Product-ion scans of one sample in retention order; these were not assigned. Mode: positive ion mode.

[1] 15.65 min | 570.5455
strong (>30%): 272.3066 225.2096
medium (5-30%): 254.3099 514.2944 328.3369 496.5627 135.0733 271.2670 149.1304 123.1321 137.1142
weak (<5%): 172.2051 151.1750 158.1791 513.2833 553.5260 163.1559 371.3129 283.3528 253.2558 125.1514

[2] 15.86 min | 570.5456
strong (>30%): 272.3013 225.2052
medium (5-30%): 254.3001 328.3433 496.5196 135.1107 123.1130 149.1404 137.1005
weak (<5%): 553.4476 207.2076 121.0732 514.4959 163.1516 371.2391 158.1736 153.1296 172.1979 125.1267 144.1548

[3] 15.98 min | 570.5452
strong (>30%): 272.3097 225.1999
medium (5-30%): 254.2970 328.3594 496.5645 135.0762 149.1393 137.0715 123.0985
weak (<5%): 207.2458 151.1511 121.0725 514.5964 163.1565 153.1461 283.2568

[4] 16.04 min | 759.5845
strong (>30%): 281.1141 504.2222 570.6957 741.7019 184.1382 503.2075 430.1746 429.3063 618.5617 505.1309 742.6656 700.6682 635.5817 743.4751
medium (5-30%): 282.0889 569.8859 493.2523 699.7729 343.1267 283.2027 697.5766 417.1261 732.7620 730.8095 229.8256 627.4257 341.0328 636.6443 662.5162 731.5705 588.2559 507.1720 298.8206 428.4833 717.5167 307.3481

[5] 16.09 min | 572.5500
strong (>30%): 272.3281 273.3046 225.2662 226.2620
medium (5-30%): 497.5550 329.3478 135.1625 328.3563 149.1820 274.2900 136.1294 123.1509 515.5415 151.1971 150.1598 207.2538 121.1304

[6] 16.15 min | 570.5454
strong (>30%): 272.3263 225.1709
medium (5-30%): 254.2934 328.3086 135.1091 496.5559 271.3246 137.0710 149.1385 207.2116 123.1672
weak (<5%): 514.5510 153.0918 125.1290 163.1661 151.1970 253.2259 553.5093 371.3320 327.2445

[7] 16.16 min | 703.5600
strong (>30%): 184.0349
medium (5-30%): 185.0313 685.5781 186.0398 684.5107

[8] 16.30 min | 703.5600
strong (>30%): 184.0476
medium (5-30%): 185.0353 685.5614 186.0298
weak (<5%): 684.6004

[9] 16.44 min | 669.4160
strong (>30%): 611.4335 652.4933 283.1987
medium (5-30%): 650.6844 651.5018 609.4128 311.3079 531.4140 335.1882 281.3130 633.4368 610.2514 542.4233 544.3733 222.9197 624.5112 528.3553 587.9850 399.1961 485.8079 524.4066 569.0174 460.3650 379.3571
weak (<5%): 563.4042 551.6566 418.2663 291.1909 365.2193 581.9089 625.4205 472.0605 370.4530 660.9258 227.1759 265.1794

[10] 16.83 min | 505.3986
strong (>30%): 496.7523 487.4199
medium (5-30%): 497.3585 488.2773 447.3589 499.3990 393.1281 445.2685
weak (<5%): 251.3099 266.2518 375.1439 446.3271 380.7793 341.2810 221.2159 369.3304 239.2257 469.2601 470.2302 463.4467 179.1322 434.9261 455.3741 383.2903 115.1052 406.1013 342.0968 457.1924

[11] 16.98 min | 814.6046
strong (>30%): 631.4692 184.0734 146.9816
medium (5-30%): 609.4888 755.4604
weak (<5%): 555.0242 345.9305 258.9623 451.1672 663.3290 148.9470 254.9523 99.9613 254.2200

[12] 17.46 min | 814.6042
strong (>30%): 184.0730 502.3285
medium (5-30%): 503.3267 504.3442 636.0770 398.1376 514.8694 524.3160 430.5097 371.3964 222.9325 327.4070
weak (<5%): 174.0449

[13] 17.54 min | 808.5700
strong (>30%): 184.0202 748.5052
medium (5-30%): 185.0124 749.5729 747.5272 624.5363
weak (<5%): 186.0437 623.5624

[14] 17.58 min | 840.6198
strong (>30%): 782.6345 781.4907
medium (5-30%): 780.7078 804.6096 805.5959 502.3817 657.3767
weak (<5%): 643.6744 778.5624 655.6618 779.7620 822.6450 808.3566

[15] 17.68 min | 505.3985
strong (>30%): 496.9810 487.3105
medium (5-30%): 488.2619 447.3953 445.3925 265.2803 446.3778
weak (<5%): 257.1862 500.2165 267.2917 463.2410 383.4641 469.4213 429.3818 406.4760 264.3080 329.3881 123.1657

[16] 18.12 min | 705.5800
strong (>30%): 184.0602
medium (5-30%): 185.0378 687.5643 186.0356 686.5860

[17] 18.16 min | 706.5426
strong (>30%): 184.0679
medium (5-30%): 185.0780 186.0607
weak (<5%): 689.6431 187.1543

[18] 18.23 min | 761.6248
strong (>30%): 743.6726 184.0227 523.3535 702.5621 634.3700 703.5709 578.2794 599.5548
medium (5-30%): 732.5945 621.6872 637.3937 463.1680 521.1229 478.5100 551.3198 504.0312 693.6946 524.5921 505.1208 610.3490 548.4047 344.2224 620.8843 526.3419 502.5272 726.6866 352.9050 185.1747 744.6343 506.0340 735.2535 652.9771 480.4757 465.4387
weak (<5%): 424.4985 281.1624

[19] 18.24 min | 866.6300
strong (>30%): 808.6119
medium (5-30%): 866.6428 807.3565 848.7335
weak (<5%): 307.2447 305.2900 735.6652 347.2141

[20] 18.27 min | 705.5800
strong (>30%): 184.0639
medium (5-30%): 185.0352 687.5988 186.0531 686.6447

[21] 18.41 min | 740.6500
strong (>30%): 184.0674
medium (5-30%): 185.0435 722.7242 186.0415
weak (<5%): 599.6641 710.9155 721.7912

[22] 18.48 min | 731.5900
strong (>30%): 184.0729
medium (5-30%): 185.0764 186.0774

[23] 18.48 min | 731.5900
strong (>30%): 184.0577 185.0333
medium (5-30%): 713.6012 186.1039

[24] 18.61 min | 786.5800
strong (>30%): 184.0730 185.0766 186.0773
medium (5-30%): 187.0809
weak (<5%): 124.9994 645.4836

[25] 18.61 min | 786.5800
strong (>30%): 184.0387 185.0818 186.0504
medium (5-30%): 743.4809 645.5191 187.0514

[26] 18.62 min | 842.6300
strong (>30%): 784.5743 804.5814
medium (5-30%): 783.5947 805.6550
weak (<5%): 183.9560 782.3421 659.5419 842.6396

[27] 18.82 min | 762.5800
strong (>30%): 184.0732 186.0775 185.0768
medium (5-30%): 187.0811
weak (<5%): 124.9996

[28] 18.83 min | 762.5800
strong (>30%): 184.0217 185.0645 186.0287
medium (5-30%): 187.0447

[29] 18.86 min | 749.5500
strong (>30%): 621.1308 360.9200 185.0731 388.2580 391.4484 363.2250
medium (5-30%): 714.6080

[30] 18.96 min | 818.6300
strong (>30%): 184.0358 760.5637
medium (5-30%): 759.4557 780.6530

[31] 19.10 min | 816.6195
strong (>30%): 184.0450
medium (5-30%): 758.5635 674.7927 675.5756 550.3864 504.4030 799.6896 505.4782 506.3433 502.3708 757.3696
weak (<5%): 503.3761 526.3805 663.9123

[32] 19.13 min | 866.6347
strong (>30%): 808.5856
medium (5-30%): 806.5432 502.3604 807.5472 504.3666 584.3270
weak (<5%): 601.5187 683.5056 784.6033 781.6826

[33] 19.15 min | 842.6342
strong (>30%): 659.5012 184.0730 146.9817
medium (5-30%): 637.5168 783.4891 728.3077 680.0710 235.1102 183.7845 713.7643
weak (<5%): 444.9827 618.1113 674.1742 587.8464 226.0749 166.9784 222.8125 148.1293

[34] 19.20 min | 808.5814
strong (>30%): 184.0473 748.5392
medium (5-30%): 749.5554 624.5430
weak (<5%): 747.4956

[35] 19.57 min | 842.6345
strong (>30%): 784.6221
medium (5-30%): 783.6898 184.1067 783.0756
weak (<5%): 550.4933

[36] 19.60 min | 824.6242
strong (>30%): 184.0729
medium (5-30%): 185.0765 198.0886 186.0770
weak (<5%): 124.9989 484.7908 162.9563

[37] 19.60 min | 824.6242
strong (>30%): 765.5168 766.5840 184.0471
medium (5-30%): 764.4810
weak (<5%): 641.5988 198.0299 807.5974 184.9947 186.1611 526.4130 683.7101 614.3844

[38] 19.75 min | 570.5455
strong (>30%): 570.5373 272.2632
medium (5-30%): 225.2144 254.2451 496.5481 553.4198 328.2846
weak (<5%): 135.0620 271.2656 149.1546 371.1931 552.7552 151.1402 137.1430 123.1200 121.1482 207.1406 172.1812 163.1458 310.3563 153.1730 125.1329 327.3515 136.1250 177.2180

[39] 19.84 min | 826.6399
strong (>30%): 767.5186 768.5888
medium (5-30%): 184.1393 415.8326 809.3463 685.5881 808.6007 643.6170 307.2912 766.5220 700.5612 802.6174 627.5468 756.5099 463.1987 703.1768
weak (<5%): 765.6572 542.1643 464.4631 529.6401 794.8799 732.3941 717.4996 359.4128 518.2900 787.6205 644.4091 641.4242 698.5074 440.3508 186.0314 603.6187 554.4510 690.6224 437.1526 590.5424

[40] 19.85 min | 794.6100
strong (>30%): 735.5575 184.0549
medium (5-30%): 611.5657 734.7740
weak (<5%): 736.5036

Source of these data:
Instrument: LTQ Velos ETD
Study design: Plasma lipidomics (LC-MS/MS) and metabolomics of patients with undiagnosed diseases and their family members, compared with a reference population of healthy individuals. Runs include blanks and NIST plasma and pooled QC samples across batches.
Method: LC-MS/MS lipidomics, positive mode
Run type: pooled QC
Title: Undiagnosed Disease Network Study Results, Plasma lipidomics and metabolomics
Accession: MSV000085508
